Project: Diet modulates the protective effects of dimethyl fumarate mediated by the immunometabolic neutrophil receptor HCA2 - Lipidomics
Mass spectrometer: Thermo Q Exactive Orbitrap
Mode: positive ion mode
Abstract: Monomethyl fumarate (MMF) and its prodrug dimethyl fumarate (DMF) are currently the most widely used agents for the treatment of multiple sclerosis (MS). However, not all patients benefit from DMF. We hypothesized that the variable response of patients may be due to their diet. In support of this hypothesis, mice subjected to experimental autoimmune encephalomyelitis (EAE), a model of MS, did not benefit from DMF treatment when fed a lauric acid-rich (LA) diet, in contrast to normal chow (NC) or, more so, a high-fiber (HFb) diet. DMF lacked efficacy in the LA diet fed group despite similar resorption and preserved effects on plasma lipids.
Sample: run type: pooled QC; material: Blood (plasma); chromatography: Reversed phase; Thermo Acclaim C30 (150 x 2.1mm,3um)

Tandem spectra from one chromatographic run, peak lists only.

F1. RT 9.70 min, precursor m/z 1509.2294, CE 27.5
strong (>30%): 184.0739
medium (5-30%): 185.0774 186.0776
weak (<5%): 119.7202 122.4237 125.8080 395.0415 698.0381 788.9979 1249.7953

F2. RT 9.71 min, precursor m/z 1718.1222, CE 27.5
strong (>30%): 184.0733 647.5015 648.5052 771.5013
medium (5-30%): 146.9815 543.4492 625.5154 673.5131 762.3096 772.4937 830.5655 831.5778 1042.7003 1639.6614

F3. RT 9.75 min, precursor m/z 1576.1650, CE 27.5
strong (>30%): 184.0739
weak (<5%): 124.9996 146.9819 185.0772 198.0882 398.5933 792.6018 987.8809

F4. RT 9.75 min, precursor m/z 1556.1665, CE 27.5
strong (>30%): 184.0739
weak (<5%): 124.9998 185.0775 198.0895 772.5934 784.5960

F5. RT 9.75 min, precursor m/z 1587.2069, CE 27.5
strong (>30%): 184.0739
weak (<5%): 125.0000 146.9817 198.0896 240.3766 446.2132 602.0856 623.5104 634.9445 647.5104 655.7843 834.6060 1132.1658 1498.5776

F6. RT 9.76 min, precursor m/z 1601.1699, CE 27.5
strong (>30%): 184.0738
medium (5-30%): 146.9820
weak (<5%): 114.2120 125.0000 160.9733 181.9275 185.0768 187.4634 198.0893 627.8014

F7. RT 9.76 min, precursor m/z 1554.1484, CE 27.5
strong (>30%): 184.0738
weak (<5%): 112.3800 124.0931 124.9999 125.8010 137.8716 146.9820 185.0771 186.0790 198.0891 241.7214 260.4704 623.5152

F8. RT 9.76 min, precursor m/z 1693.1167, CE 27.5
strong (>30%): 146.9822 184.0736 623.5006 747.4958 806.5696
medium (5-30%): 181.0899 181.2849 309.8002 423.4498 439.2404 585.3377 592.9130 601.5192 1415.2312

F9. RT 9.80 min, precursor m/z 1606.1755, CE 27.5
strong (>30%): 184.0739
weak (<5%): 124.9997 146.9815 185.0775 198.0898 528.3420 601.5217 623.5029 678.5159 779.5166 796.5871 1233.6140

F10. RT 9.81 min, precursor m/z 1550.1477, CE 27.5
strong (>30%): 184.0739
weak (<5%): 124.9997 185.0766 198.0884 335.4661 445.7107 504.5712 784.5917 983.5873

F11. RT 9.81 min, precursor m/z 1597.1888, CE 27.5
strong (>30%): 184.0738
medium (5-30%): 146.9820 185.0776
weak (<5%): 125.0005 186.0790 291.3897 316.9842 383.4041 470.7023 611.6801 623.5073 624.5054 676.6235 910.3466

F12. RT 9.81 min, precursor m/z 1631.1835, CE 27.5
strong (>30%): 184.0738
medium (5-30%): 146.9822
weak (<5%): 124.9998 139.8570 185.0773 205.9959 227.4749 233.0504 408.6929 623.5007 627.4421 635.5016 673.5204 794.2345

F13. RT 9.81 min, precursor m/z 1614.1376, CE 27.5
strong (>30%): 146.9821 184.0737 623.5047 635.5066 646.5522 647.4884 747.4988 771.5047
medium (5-30%): 455.4019 649.5219 673.5201 770.5483 806.5723 830.5794

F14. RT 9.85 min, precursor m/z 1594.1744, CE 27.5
strong (>30%): 184.0739
weak (<5%): 125.0001 146.9818 185.0774 198.0894 784.5948 810.6072

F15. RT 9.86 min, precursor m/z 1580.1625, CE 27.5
strong (>30%): 184.0739
weak (<5%): 125.0000 146.9819 198.0903 784.5945 796.5919

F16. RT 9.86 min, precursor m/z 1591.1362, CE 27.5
strong (>30%): 146.9821 184.0739 623.5021
medium (5-30%): 198.0891 597.4921 601.5228 624.5051 649.5132 747.4980 748.4992 806.5701 807.5755 1434.8757
weak (<5%): 602.5245

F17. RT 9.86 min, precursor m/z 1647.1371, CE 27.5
strong (>30%): 184.0738
weak (<5%): 124.9997 146.9817 185.0766 222.5385 234.9852 260.5428 600.7639 784.5838 991.1591

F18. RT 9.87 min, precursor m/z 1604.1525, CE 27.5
strong (>30%): 184.0738
medium (5-30%): 146.9822 623.5042 624.5107 635.5045 636.5067 649.5210
weak (<5%): 124.9997 198.0894 611.5022 625.5146 747.4999 1220.5227 1358.0708

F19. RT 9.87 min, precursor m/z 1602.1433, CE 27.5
strong (>30%): 146.9820 184.0739 623.5005 635.5040 747.4991 759.5013
medium (5-30%): 190.5990 198.0894 285.7030 335.5977 546.1512 601.5201 806.5692 818.5699

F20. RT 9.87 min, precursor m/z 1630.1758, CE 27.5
strong (>30%): 184.0738
medium (5-30%): 146.9819 623.5038 635.5049 636.5170
weak (<5%): 121.4660 124.9994 128.4304 131.0116 649.5285 943.5099 1337.7720

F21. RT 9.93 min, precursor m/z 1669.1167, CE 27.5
strong (>30%): 146.9817 184.0741 623.5015 747.4974
medium (5-30%): 122.3772 202.0995 271.4531 382.2521 454.4525 507.6735 601.5254 683.7905 837.6182 877.6817

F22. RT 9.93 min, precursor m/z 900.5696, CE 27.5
strong (>30%): 86.0966 91.9531 146.9819 649.5156 773.5075
medium (5-30%): 82.1185 91.9469 95.1094 102.8802 139.1114 325.9738 369.7988 627.5385 832.5782

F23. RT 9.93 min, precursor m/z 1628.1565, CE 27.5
strong (>30%): 146.9817 184.0738 470.3223 623.5049 635.5049 649.5203
medium (5-30%): 139.0123 153.5746 167.3095 189.8285 332.0980 388.2658 720.1177 1265.3605

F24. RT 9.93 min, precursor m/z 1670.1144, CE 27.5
strong (>30%): 146.9816 184.0741 623.5038 747.4927
medium (5-30%): 249.1937 273.6203 299.7922 305.4822 397.2101 483.4294 624.5100 714.5961 807.5851 1626.2118

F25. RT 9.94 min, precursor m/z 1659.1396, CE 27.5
strong (>30%): 184.0740
medium (5-30%): 136.5656 146.9816 180.4537 190.0560 367.8780 646.5511 765.0649 771.3882 1183.1104

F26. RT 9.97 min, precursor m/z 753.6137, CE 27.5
strong (>30%): 184.0740
weak (<5%): 86.0967 91.9508 125.0002

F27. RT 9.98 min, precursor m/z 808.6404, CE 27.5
strong (>30%): 184.0740
weak (<5%): 86.0966 125.0003 146.9825 185.0773

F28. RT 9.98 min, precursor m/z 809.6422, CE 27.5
strong (>30%): 184.0740
medium (5-30%): 185.0775
weak (<5%): 60.0811 86.0967 125.0003

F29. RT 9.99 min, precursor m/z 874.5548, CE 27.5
strong (>30%): 86.0968 146.9822 623.5025 747.4938
medium (5-30%): 91.9486 91.9544 184.0740 222.0146 225.9121 423.1932 601.5198 692.4377 784.8270 806.5615

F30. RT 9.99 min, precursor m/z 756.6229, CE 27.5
strong (>30%): 184.0740
medium (5-30%): 86.0966 185.0774 186.0786
weak (<5%): 91.9516 125.0000 146.9823 187.0811 422.2303 472.8682 499.7070 521.5305 551.4993 629.2622

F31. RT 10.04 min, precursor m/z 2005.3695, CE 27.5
strong (>30%): 495.2688 551.3298 607.3934 663.4589
medium (5-30%): 146.9825 184.0744 385.4769 439.2014 608.3939 664.4612 731.5127 759.1260 821.7665 1316.7417

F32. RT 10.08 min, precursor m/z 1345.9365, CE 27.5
strong (>30%): 495.2668 496.2718 551.3305 552.3338 553.3373 607.3992 608.3972 609.3994 664.4594
medium (5-30%): 439.2024 497.2733 610.4012 663.4543 665.4563

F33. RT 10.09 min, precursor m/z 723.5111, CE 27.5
strong (>30%): 495.2673 551.3301 607.3929
medium (5-30%): 55.0288 439.2044 663.4558
weak (<5%): 57.0698 60.0554 91.9508 383.1406

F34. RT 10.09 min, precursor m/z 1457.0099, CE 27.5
strong (>30%): 146.9823 184.0738 611.5028 735.4960
medium (5-30%): 589.5206 794.5671
weak (<5%): 114.8393 286.0787 448.2158 577.3547 1054.5828 1186.7528

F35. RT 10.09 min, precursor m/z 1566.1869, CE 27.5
strong (>30%): 184.0739
medium (5-30%): 146.9823 611.5037
weak (<5%): 124.9999 185.0781 198.0897 443.7240 589.5228 607.5118 731.5058 735.4984 794.5795 816.5986 1068.8827

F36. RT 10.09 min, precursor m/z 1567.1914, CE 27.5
strong (>30%): 184.0739
medium (5-30%): 146.9823 185.0779 611.4997 612.5065 735.4997
weak (<5%): 125.0000 198.0904 589.5306 590.5272 623.5042 736.5067 794.5847 795.5891

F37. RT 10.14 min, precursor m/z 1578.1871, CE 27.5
strong (>30%): 184.0739
medium (5-30%): 146.9823 611.5010 623.5036
weak (<5%): 125.0002 198.0891 589.5247 735.4940 747.4974 768.5975 794.5847 806.5693

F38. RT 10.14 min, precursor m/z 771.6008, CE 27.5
strong (>30%): 184.0739
medium (5-30%): 185.0775 186.0785
weak (<5%): 86.0967 87.1002 91.9505 104.1073 125.0002 187.0825

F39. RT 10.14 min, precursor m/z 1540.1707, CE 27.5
strong (>30%): 184.0739
weak (<5%): 125.0003 146.9824 185.0770 768.5825 772.5881

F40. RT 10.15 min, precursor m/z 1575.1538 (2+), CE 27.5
strong (>30%): 607.5115 623.5040 624.5083 731.5032 732.5051 747.4979 748.4968 790.5718 791.5812 806.5660 807.5679
medium (5-30%): 608.5095 757.5227 794.5671

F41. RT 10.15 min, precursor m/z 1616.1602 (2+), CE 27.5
strong (>30%): 623.5047 649.5158 747.4943 773.5118 806.5713 832.5842
medium (5-30%): 611.5065 627.5294 650.5199 731.5061 757.5207 790.5771 794.5790 817.5897

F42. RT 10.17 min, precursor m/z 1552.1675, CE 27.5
strong (>30%): 184.0739
weak (<5%): 125.0002 146.9818 198.0899 623.5018 768.5947 784.5942

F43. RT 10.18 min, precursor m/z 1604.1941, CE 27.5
strong (>30%): 184.0739
medium (5-30%): 146.9821 623.5016 624.5020 649.5181 747.4935
weak (<5%): 198.0894 611.5038 637.5195 650.5275 773.5142 794.5923 806.5762 832.5881

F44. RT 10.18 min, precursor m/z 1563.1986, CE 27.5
strong (>30%): 184.0738
medium (5-30%): 185.0774
weak (<5%): 124.9998 146.9821 198.0888 611.4999 612.5109 623.5067 624.5131 731.5063 732.5068 768.5884 794.5992 806.5703

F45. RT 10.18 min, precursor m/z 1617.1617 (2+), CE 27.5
strong (>30%): 623.5030 624.5057 649.5204 650.5231 747.4951 748.4999 773.5085 806.5726 807.5706 833.5911
medium (5-30%): 627.5414 731.4961 774.5159 832.5850

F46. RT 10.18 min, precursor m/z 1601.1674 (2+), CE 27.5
strong (>30%): 623.5031 624.5030 633.5215 731.4999 747.4937 748.5081 757.5184 758.5178 806.5732 807.5813 816.5857 817.5879
medium (5-30%): 634.5330 649.5191

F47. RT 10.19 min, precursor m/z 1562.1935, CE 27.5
strong (>30%): 184.0740
weak (<5%): 124.9997 146.9818 184.0981 185.0765 198.0900 607.5113 611.5021 623.5066 624.5075 731.5015 790.5870 794.5966 957.9133

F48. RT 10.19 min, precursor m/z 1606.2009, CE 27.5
strong (>30%): 184.0739
medium (5-30%): 146.9818 185.0772
weak (<5%): 125.0001 198.0888 623.5048 624.5100 649.5192 650.5262 747.4940 757.5211 773.5181 806.5792 1083.4950

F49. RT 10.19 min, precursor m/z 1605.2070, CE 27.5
strong (>30%): 184.0739
medium (5-30%): 146.9821 185.0774 623.5025 624.5015 649.5177
weak (<5%): 124.9997 198.0893 611.5053 612.5072 650.5245 747.4949 806.5701 807.5723

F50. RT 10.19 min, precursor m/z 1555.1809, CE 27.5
strong (>30%): 184.0739
medium (5-30%): 185.0777
weak (<5%): 124.9997 146.9817 184.0977 186.0782 198.0892 292.6710 293.3310 488.7759 623.5047 747.4973 748.5021

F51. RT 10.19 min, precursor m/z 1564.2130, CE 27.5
strong (>30%): 184.0739
medium (5-30%): 146.9824 185.0769 623.5052 806.5799
weak (<5%): 125.0001 198.0900 597.4918 607.5076 611.5029 624.5041 697.2187 747.5017 1452.7811

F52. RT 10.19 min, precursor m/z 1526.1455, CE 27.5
strong (>30%): 184.0739
weak (<5%): 125.0004 161.5565 493.1352 973.7524 1259.5942

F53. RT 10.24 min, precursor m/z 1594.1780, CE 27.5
strong (>30%): 184.0739
weak (<5%): 125.0003 146.9824 198.0894 784.5883 810.5986

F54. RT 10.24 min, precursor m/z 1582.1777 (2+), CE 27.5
strong (>30%): 623.5060 649.5173 747.5011 772.5854 784.5870 798.6085 806.5697 810.6027
medium (5-30%): 225.0402 272.8376 425.7469 624.5042 731.5000 2674.6829

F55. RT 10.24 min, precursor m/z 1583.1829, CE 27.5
strong (>30%): 184.0739
medium (5-30%): 185.0777 623.5046
weak (<5%): 124.9998 146.9825 198.0895 552.0763 624.5087 747.5003 806.5668 810.6077 1370.4042 1526.9136

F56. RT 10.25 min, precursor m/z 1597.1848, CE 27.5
strong (>30%): 184.0739
medium (5-30%): 146.9823 185.0775 623.5031 624.5077
weak (<5%): 125.0001 186.0792 198.0900 649.5222 673.5227 747.4989 748.5207 806.5768 1309.9365

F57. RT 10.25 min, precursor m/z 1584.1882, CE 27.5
strong (>30%): 184.0738
medium (5-30%): 185.0774 623.5034
weak (<5%): 124.9997 146.9817 186.0788 198.0883 624.5073 731.5039 747.4978 757.5195 806.5762 910.0768 1549.1293

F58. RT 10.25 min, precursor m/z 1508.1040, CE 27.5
strong (>30%): 184.0738
weak (<5%): 105.2559 125.0003 538.5884 638.5877 784.5761 831.9781 840.0319 948.9027 963.2468

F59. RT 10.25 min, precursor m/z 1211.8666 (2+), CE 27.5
strong (>30%): 623.5042 649.5200 747.4952 806.5700
medium (5-30%): 184.0735 601.5264 624.5098 650.5259 673.5195 748.4968 773.5188 807.5721 832.5892 837.3633

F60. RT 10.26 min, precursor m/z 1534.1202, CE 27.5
strong (>30%): 184.0739
weak (<5%): 125.0001 148.3959 152.2868 160.7727 185.0773 369.7175 434.0232 645.4052 662.3864 760.9641 817.6473 936.9329

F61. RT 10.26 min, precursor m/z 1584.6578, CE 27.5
strong (>30%): 184.0739
medium (5-30%): 185.0777 623.5035
weak (<5%): 124.9999 146.9821 186.0794 598.0651 611.5069 624.5086 650.5236 673.5283 747.5060 1138.2921 1260.7197

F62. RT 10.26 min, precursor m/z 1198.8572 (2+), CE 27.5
strong (>30%): 623.5021 624.5028 747.4979 806.5698
medium (5-30%): 381.6230 432.6712 439.0104 601.5173 636.5081 641.6665 748.4938 807.5720 845.5823 1885.3552

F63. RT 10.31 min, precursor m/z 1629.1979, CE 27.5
strong (>30%): 184.0739
medium (5-30%): 146.9823 623.5010 673.5180 674.5227
weak (<5%): 124.9999 185.0775 198.0900 611.5068 649.5251 747.4977 797.5134 806.5764 856.5927

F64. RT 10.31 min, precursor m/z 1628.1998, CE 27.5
strong (>30%): 184.0738
medium (5-30%): 146.9824 673.5198
weak (<5%): 124.9999 198.0896 611.5095 623.5038 649.5213 674.5276 794.5977 797.5177 834.6057 856.5905 1233.6201

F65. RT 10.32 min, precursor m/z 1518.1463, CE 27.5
strong (>30%): 184.0738
weak (<5%): 125.0002 734.5645 784.5840

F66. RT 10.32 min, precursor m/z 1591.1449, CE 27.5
strong (>30%): 146.9821 184.0742 573.4874 623.5025 624.5058 673.5207 674.5234 697.4834
medium (5-30%): 698.4882 747.4957 756.5533 797.5083 806.5681 856.5833

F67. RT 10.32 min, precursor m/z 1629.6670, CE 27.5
strong (>30%): 184.0739
medium (5-30%): 146.9822 185.0779 673.5198 674.5219
weak (<5%): 124.9996 198.0898 550.3332 623.5041 649.5197 797.5136 798.5173 834.6005 856.5941

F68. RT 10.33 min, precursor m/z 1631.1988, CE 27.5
strong (>30%): 184.0739
medium (5-30%): 146.9820 673.5251
weak (<5%): 125.0001 185.0769 186.0779 209.5490 225.9930 410.8500 674.5204 675.5206 856.5846 1237.7896 1340.0953

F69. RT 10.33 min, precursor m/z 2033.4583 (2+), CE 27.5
strong (>30%): 623.5008 673.5186 674.5222 797.5135 806.5659 856.5853 857.5834
medium (5-30%): 573.4869 624.5063 697.4786 747.4988 756.5563 798.5118 807.5734

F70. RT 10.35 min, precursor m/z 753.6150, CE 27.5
strong (>30%): 184.0739
medium (5-30%): 86.0966 146.9823 570.5238 694.5154
weak (<5%): 91.9480 91.9546

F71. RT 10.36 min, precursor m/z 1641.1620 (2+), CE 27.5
strong (>30%): 623.5014 673.5186 674.5215 797.5107 798.5154 856.5857 857.5891
medium (5-30%): 624.5059 651.5314 747.4952 748.4995 756.5576 806.5663 807.5738

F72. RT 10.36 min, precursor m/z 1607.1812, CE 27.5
strong (>30%): 184.0739
medium (5-30%): 185.0771
weak (<5%): 125.0004 146.9816 198.0896 302.5812 327.0573 389.9430 426.2649 673.5239 674.5243

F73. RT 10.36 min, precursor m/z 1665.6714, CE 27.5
strong (>30%): 673.5196 797.5056
medium (5-30%): 146.9822 184.0735 513.2390 623.5061 649.5177 651.5403 674.5210 747.5073 773.5167 798.5136 856.5911 1628.4915

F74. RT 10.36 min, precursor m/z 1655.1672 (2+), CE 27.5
strong (>30%): 673.5202 674.5201 797.5128 798.5178 856.5847 857.5927
medium (5-30%): 623.5045 624.5057 675.5277 806.5651 807.5751 834.6061 835.6073 2044.7073

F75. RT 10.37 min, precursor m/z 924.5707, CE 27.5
strong (>30%): 146.9822 673.5187 797.5108
medium (5-30%): 86.0966 91.9479 91.9540 651.5342 856.5867
weak (<5%): 84.9938 165.1552 463.2012 511.8845 513.2469 673.4020

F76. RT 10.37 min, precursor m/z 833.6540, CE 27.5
strong (>30%): 184.0739
medium (5-30%): 86.0967 91.9515 146.9821
weak (<5%): 125.0001 650.5205 774.5134

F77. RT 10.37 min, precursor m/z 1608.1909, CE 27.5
strong (>30%): 184.0738
medium (5-30%): 185.0771 507.1551 673.5205 1602.0309
weak (<5%): 124.9995 146.9814 352.9018 507.2283 507.3535 674.5313 797.5239 857.5748 1057.0531

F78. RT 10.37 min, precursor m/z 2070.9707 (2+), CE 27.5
strong (>30%): 673.5194 674.5240 797.5064 856.5870 857.5970
medium (5-30%): 623.5038 649.5222 798.5187 806.5721 858.5972 887.3964 1480.3054 2850.8218 3325.8269

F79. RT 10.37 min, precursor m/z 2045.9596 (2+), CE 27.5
strong (>30%): 673.5175 674.5211 797.5121 856.5844
medium (5-30%): 573.4866 623.5042 649.5207 650.5322 697.4851 756.5541 773.5130 798.5139 832.5862 857.5854

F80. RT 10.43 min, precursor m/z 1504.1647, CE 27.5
strong (>30%): 184.0739
weak (<5%): 125.0003 146.9823 185.0778 744.5848 760.5791

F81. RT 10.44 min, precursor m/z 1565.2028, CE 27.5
strong (>30%): 184.0740
medium (5-30%): 146.9817 570.5270 599.5036
weak (<5%): 124.9999 196.0594 204.9533 258.4720 325.7775 577.5161 673.5165 694.5180 705.9106 1346.8312

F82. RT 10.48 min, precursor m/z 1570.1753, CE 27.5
strong (>30%): 184.0739
weak (<5%): 125.0002 146.9821 185.0774 198.0894 760.5912 810.6035

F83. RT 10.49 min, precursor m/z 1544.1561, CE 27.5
strong (>30%): 184.0739
medium (5-30%): 146.9822 577.5203 578.5244 599.5026 600.5062 601.5089 723.4963 724.4984 782.5689 783.5720 784.5798
weak (<5%): 198.0894 725.5030

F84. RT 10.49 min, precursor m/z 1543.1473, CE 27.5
strong (>30%): 146.9822 599.5029 600.5059 723.4958 782.5693 783.5722
medium (5-30%): 184.0738 198.0896 467.2533 577.5208 578.5234 724.4989
weak (<5%): 147.9859 188.0090

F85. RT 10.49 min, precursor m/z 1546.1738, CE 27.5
strong (>30%): 184.0739
weak (<5%): 125.0002 146.9825 185.0775 198.0893 760.5864 786.6026

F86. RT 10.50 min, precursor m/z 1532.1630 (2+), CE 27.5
strong (>30%): 599.5028 723.4957 760.5869 782.5688 783.5733
medium (5-30%): 478.3326 504.3451 577.5204 578.5237 600.5071 724.4997 761.5871 772.5855 1532.1632

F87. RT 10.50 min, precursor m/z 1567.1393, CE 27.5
strong (>30%): 146.9823 184.0739 599.5016
medium (5-30%): 208.4072 210.6201 256.7949 268.7039 577.5223 600.5013 723.4997 782.5743 819.5543 895.2226 1317.1041

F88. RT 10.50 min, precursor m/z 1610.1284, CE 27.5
strong (>30%): 146.9825 184.0740 599.5088
medium (5-30%): 136.6783 237.5583 297.1463 314.7496 342.4384 489.3292 580.9088 600.5103 723.5011 782.5688 799.7595

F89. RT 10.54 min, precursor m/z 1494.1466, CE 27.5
strong (>30%): 184.0739
weak (<5%): 125.0001 198.0893 734.5739 760.5879

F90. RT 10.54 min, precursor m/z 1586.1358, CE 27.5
strong (>30%): 184.0739
weak (<5%): 124.9997 665.2927 712.2032 760.5921

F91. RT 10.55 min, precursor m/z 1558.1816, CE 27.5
strong (>30%): 184.0739
weak (<5%): 124.9996 144.9292 146.9823 158.0669 162.9564 198.0894 207.5806 275.6290 577.5278 673.4291 739.4772 1037.5342 1145.6018
